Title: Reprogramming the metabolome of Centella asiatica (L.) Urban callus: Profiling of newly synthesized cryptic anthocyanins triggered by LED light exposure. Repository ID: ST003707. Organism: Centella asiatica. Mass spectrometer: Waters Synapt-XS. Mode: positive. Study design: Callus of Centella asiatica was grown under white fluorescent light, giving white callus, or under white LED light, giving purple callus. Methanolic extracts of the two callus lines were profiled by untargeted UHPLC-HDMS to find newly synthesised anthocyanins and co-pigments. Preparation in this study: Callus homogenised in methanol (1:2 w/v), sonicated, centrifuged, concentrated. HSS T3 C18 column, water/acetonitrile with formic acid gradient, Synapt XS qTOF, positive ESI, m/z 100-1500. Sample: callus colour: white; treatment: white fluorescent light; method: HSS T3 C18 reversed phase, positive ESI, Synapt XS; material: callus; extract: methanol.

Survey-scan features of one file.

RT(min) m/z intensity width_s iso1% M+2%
6.16 408.166 2.5e2 5 - -
6.16 234.117 2.4e2 3 - -
6.17 326.126 2.6e2 3 - -
6.18 158.018 2.3e2 14 - -
6.19 415.110 2.3e2 3 - -
6.19 388.161 4.0e2 4 - -
6.20 490.248 2.4e2 5 - -
6.20 261.169 2.4e2 5 - -
6.21 353.175 3.0e2 4 - -
6.21 375.164 3.1e2 5 - -
6.23 191.011 2.7e2 26 - -
6.23 242.171 2.8e2 1 - -
6.23 263.164 6.0e2 5 - -
6.23 235.133 3.0e2 2 - -
6.24 395.176 4.7e2 8 - -
6.24 353.177 3.5e2 4 - -
6.24 347.155 3.5e2 2 - -
6.24 626.225 3.1e2 5 - -
6.24 235.129 2.9e2 2 - -
6.24 280.126 2.7e2 4 - -
6.24 326.120 2.7e2 2 - -
6.25 259.129 3.2e2 4 - -
6.25 419.167 3.0e2 3 - -
6.25 335.164 2.5e2 3 - -
6.25 518.229 2.5e2 4 - -
6.27 436.185 7.4e2 2 - -
6.27 359.131 7.6e2 7 - -
6.27 221.102 5.0e2 3 - -
6.27 204.180 3.1e2 3 - -
6.27 409.903 3.0e2 3 - -
6.27 171.163 2.2e2 2 - -
6.28 400.131 2.2e2 7 - -
6.28 341.118 7.1e2 6 - -
6.28 413.172 3.0e2 2 - -
6.28 224.148 2.4e2 2 - -
6.29 415.102 3.8e2 8 - -
6.29 626.238 3.0e2 4 - -
6.29 299.132 2.3e2 4 - -
6.30 395.170 4.0e2 1 - -
6.31 431.189 3.4e2 5 - -
